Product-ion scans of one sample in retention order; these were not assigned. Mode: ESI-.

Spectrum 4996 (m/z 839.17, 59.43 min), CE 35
839.00/6
824.27/100
821.32/47
803.31/36
793.34/15
774.53/11
770.45/10
731.05/17

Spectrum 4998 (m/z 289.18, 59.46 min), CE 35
273.24/3
271.19/100
245.20/2
209.19/1
158.93/1

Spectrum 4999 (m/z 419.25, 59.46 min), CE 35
415.13/4
412.14/1
401.40/11
395.63/8
392.31/5
391.55/4
383.96/10
383.29/1
375.13/5
374.13/2
373.10/100
365.11/7
357.82/2
355.30/27
337.47/1
335.57/5
331.63/3
322.81/4
309.28/2
308.03/3
261.36/2
257.54/3
237.32/2
211.35/1
179.30/4
144.99/3

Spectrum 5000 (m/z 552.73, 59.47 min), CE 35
551.05/15
535.93/7
535.26/5
534.28/21
516.45/53
514.09/14
512.97/8
509.48/17
508.42/8
507.76/10
506.78/23
505.99/6
494.94/6
483.26/13
473.00/5
471.06/7
467.06/15
462.80/8
457.29/26
456.28/42
454.52/15
446.23/20
422.55/19
413.89/3
398.85/10
379.42/3
342.22/3
279.31/7
221.89/100
219.79/28
213.88/13
203.96/11

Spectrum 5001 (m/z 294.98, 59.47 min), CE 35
279.17/13
277.95/3
277.03/9
258.90/2
257.95/3
252.25/2
250.94/6
249.01/4
231.04/100
215.29/3
165.07/2

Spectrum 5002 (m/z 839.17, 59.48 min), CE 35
820.79/100
794.48/61
792.80/64
784.96/60
770.95/65
753.11/48
603.86/35
571.36/51
432.50/50

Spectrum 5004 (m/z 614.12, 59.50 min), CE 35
606.03/8
597.96/14
596.02/37
595.32/64
593.68/8
591.29/100
587.04/15
577.81/13
570.10/14
569.24/11
568.04/59
567.19/15
560.77/12
550.26/25
546.30/7
542.07/12
540.81/12
532.34/16
526.30/11
521.22/16
516.49/16
498.40/8
449.62/15
413.10/12
397.33/12
325.35/7
269.04/10
184.97/33

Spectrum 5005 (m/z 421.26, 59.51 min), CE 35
405.27/1
404.12/4
402.88/29
393.54/1
386.69/5
385.99/28
384.90/10
384.08/7
379.26/4
377.99/1
377.34/16
376.25/7
375.12/100
373.03/4
371.18/3
370.14/3
359.29/3
357.28/51
352.89/7
349.32/3
347.21/5
343.09/5
339.37/16
335.54/2
325.38/27
321.26/1
274.86/11
252.93/1
243.96/2
205.02/2
120.87/4

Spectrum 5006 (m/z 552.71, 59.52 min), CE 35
543.36/54
538.07/7
535.84/14
534.75/95
521.86/4
518.03/43
516.62/43
514.91/24
514.09/41
508.13/3
506.64/12
505.91/36
494.37/8
493.35/15
485.21/43
484.27/3
478.96/23
465.01/14
456.40/72
455.28/26
454.24/9
438.41/21
425.28/23
403.11/4
313.01/5
293.21/7
221.85/100
203.80/25
178.11/8

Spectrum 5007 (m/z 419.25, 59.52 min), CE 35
409.85/5
403.33/8
402.05/3
401.01/16
400.11/3
391.07/1
385.41/2
384.06/5
376.04/4
375.17/4
373.11/100
355.38/31
352.18/1
351.12/1
344.73/1
337.21/13
333.35/4
327.10/4
325.09/1
322.52/2
307.08/1
289.66/2
283.69/2
275.42/1
273.22/5
269.16/4
247.29/5
246.55/2
229.38/1
164.78/2

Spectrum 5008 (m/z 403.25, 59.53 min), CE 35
397.34/1
396.20/4
385.32/39
383.25/2
374.54/7
368.03/3
367.19/13
366.34/5
365.15/2
359.32/3
357.14/100
345.15/2
343.39/3
341.07/3
339.42/45
329.17/2
323.27/2
319.32/2
317.92/4
313.52/1
311.06/3
306.83/10
304.21/4
299.27/1
293.10/3
288.89/6
275.10/5
253.40/3
246.98/2
231.12/1
201.38/2
187.19/2
173.05/2
171.09/6
162.73/1
159.19/2

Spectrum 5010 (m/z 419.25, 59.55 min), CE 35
416.72/19
415.42/9
412.66/14
407.13/2
405.01/1
404.12/5
403.12/20
401.84/8
393.58/4
386.19/2
385.06/4
384.33/19
376.94/8
375.31/100
359.93/4
358.60/8
357.35/27
355.56/5
353.10/8
349.62/1
347.01/4
344.13/10
339.30/21
336.84/3
335.14/9
325.29/12
323.42/3
298.99/2
293.12/7
291.78/5
253.21/5
241.10/8
228.88/8
197.18/6

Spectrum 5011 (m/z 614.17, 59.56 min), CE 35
613.88/10
596.35/3
595.67/100
591.18/15
581.76/25
577.96/17
571.74/8
568.08/36
567.22/8
551.28/7
549.75/11
546.90/18
545.81/28
540.05/25
497.33/9
472.32/6

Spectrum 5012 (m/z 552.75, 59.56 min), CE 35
543.82/7
535.94/8
535.18/12
534.01/15
516.31/20
514.33/9
508.93/6
507.06/19
506.09/11
490.03/2
489.15/5
485.00/15
484.05/8
469.16/5
457.17/7
456.27/100
454.37/7
429.48/6
406.07/4
363.37/6
298.85/8
223.00/5
221.83/45
220.05/4
203.96/13
201.87/11
179.87/3

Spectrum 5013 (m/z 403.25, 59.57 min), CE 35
394.01/2
385.93/1
385.31/25
375.67/2
374.93/14
368.34/4
367.17/12
359.91/8
357.20/100
341.04/3
340.01/2
339.32/71
335.44/8
334.78/2
325.18/7
318.30/6
315.25/4
310.98/4
308.35/3
307.00/4
302.91/5
288.95/9
279.14/4
267.13/3
257.16/1
241.28/2
214.85/2
205.10/2
201.24/4
197.21/4
185.21/2

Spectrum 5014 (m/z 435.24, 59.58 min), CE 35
425.98/11
418.93/17
417.01/74
415.88/19
414.75/12
410.98/7
407.33/4
400.32/29
399.24/17
398.47/16
397.61/7
391.17/3
389.49/100
388.80/59
386.74/28
377.31/11
371.81/6
370.88/19
367.09/12
364.36/7
362.01/17
356.54/15
355.40/7
353.64/13
347.95/11
339.23/5
335.13/32
305.22/14
301.37/4
293.69/21
260.90/4
241.22/14
239.05/8

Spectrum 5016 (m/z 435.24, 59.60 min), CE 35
435.32/58
426.45/26
417.26/75
406.74/21
400.24/67
399.29/9
398.39/13
397.03/9
392.19/10
391.22/29
389.93/7
389.17/100
375.12/19
370.61/8
366.79/20
357.54/4
353.13/27
343.63/13
339.49/9
327.57/4
320.89/8
306.29/6
289.96/3
261.07/20
233.14/27
213.09/10
211.34/13

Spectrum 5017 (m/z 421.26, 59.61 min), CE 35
416.44/2
412.93/16
405.58/5
404.22/16
403.19/87
386.10/8
384.82/10
383.10/8
376.99/9
376.25/23
375.08/100
373.34/4
359.42/7
358.10/5
357.41/76
356.37/3
351.23/2
346.87/3
343.20/4
341.33/7
339.45/31
325.36/64
323.45/3
321.49/3
314.89/4
306.24/8
303.94/5
300.92/4
286.89/10
255.29/11
251.47/2
249.44/2

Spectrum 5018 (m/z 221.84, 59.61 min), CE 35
221.97/3
206.17/3
205.20/7
203.83/100
202.00/2
178.02/5
177.21/9
165.10/4
152.93/1
150.23/2
138.91/2
122.89/1
121.19/2
115.13/1
108.98/3

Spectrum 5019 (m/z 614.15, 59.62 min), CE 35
613.89/38
605.87/27
596.16/100
594.89/39
576.22/28
570.41/24
567.53/55
556.83/38
554.90/52
546.06/56
540.23/55
517.52/27
515.41/8
445.36/12
394.17/30
283.35/35
241.13/31

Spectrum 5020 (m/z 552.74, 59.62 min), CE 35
552.95/20
543.71/33
535.01/22
516.41/5
515.54/9
514.28/21
508.41/4
507.23/43
506.22/32
492.49/7
491.19/18
490.54/4
484.66/2
481.13/5
478.76/2
470.98/4
464.10/9
457.40/8
456.21/100
454.30/15
449.20/9
410.06/5
395.03/5
365.12/17
332.99/5
221.88/44
220.01/26
214.22/9
203.89/15

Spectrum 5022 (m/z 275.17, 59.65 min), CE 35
259.18/3
257.21/100
230.98/3

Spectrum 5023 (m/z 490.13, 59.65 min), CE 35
484.11/5
483.05/4
474.01/8
473.06/3
456.33/100
455.52/27
454.24/55
448.70/4
446.50/13
445.59/32
444.91/4
429.25/2
396.08/2
363.22/1
263.15/1
222.97/2
202.77/2

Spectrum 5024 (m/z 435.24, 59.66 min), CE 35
426.99/7
419.87/6
418.09/19
417.33/74
406.99/7
400.35/27
399.21/16
398.48/12
391.39/3
389.06/100
374.20/5
367.18/7
361.27/3
359.08/3
353.36/5
345.30/7
339.62/9
339.00/18
337.38/4
334.10/2
328.29/2
318.42/7
313.20/16
311.10/3
305.03/16
298.80/3
289.56/4
287.31/5
286.07/5
266.92/6
262.97/5
251.26/8
241.19/9
229.16/5
203.15/3
196.81/8

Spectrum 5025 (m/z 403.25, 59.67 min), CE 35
397.31/5
395.34/3
394.40/5
387.36/5
386.08/24
385.04/99
371.39/3
368.54/4
367.14/3
366.16/6
365.17/2
359.43/7
357.34/97
356.72/40
345.16/17
339.30/100
335.18/6
325.26/8
322.75/3
315.36/12
310.08/5
307.00/39
305.31/7
288.92/17
261.06/6
259.14/2
247.25/3
232.97/4
229.25/3
215.16/4
212.06/2
189.06/5
169.12/3
153.90/8
152.99/10

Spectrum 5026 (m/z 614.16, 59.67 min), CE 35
599.77/13
596.38/27
594.28/17
590.42/100
578.24/37
577.25/28
569.60/29
568.89/25
567.98/73
559.11/20
556.43/27
553.91/17
539.13/24
538.23/8
500.21/51
497.62/19
409.99/12
399.87/15
398.37/43

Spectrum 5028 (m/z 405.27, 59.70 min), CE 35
404.98/2
394.69/2
388.08/3
387.21/13
377.92/1
370.09/6
369.20/6
363.43/2
361.35/4
359.26/100
357.19/3
349.55/1
341.40/27
337.37/2
335.17/1
317.17/1
310.96/2
309.00/4
303.30/3
289.04/2
259.21/1
257.30/2
247.09/1
229.18/2
215.26/1
190.71/2
152.92/2

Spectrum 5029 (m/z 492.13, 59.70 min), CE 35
492.02/2
488.88/3
483.58/1
482.89/4
474.92/3
473.91/7
461.84/2
457.05/1
456.24/100
455.37/32
454.23/66
447.71/2
446.56/9
445.46/27
424.07/2
418.61/1
412.27/2
401.89/3
389.25/1
349.34/1
341.60/2

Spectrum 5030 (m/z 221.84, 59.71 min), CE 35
221.84/3
205.12/6
203.84/100
200.94/5
194.21/2
193.05/2
179.33/1
177.81/11
175.92/6

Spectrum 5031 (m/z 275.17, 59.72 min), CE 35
259.36/2
257.22/100
231.24/2
228.96/1

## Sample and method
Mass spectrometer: LTQ-FT (Thermo Fisher Scientific)
Run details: blank injection
Data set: LC-MS analysis of parsley
Accession: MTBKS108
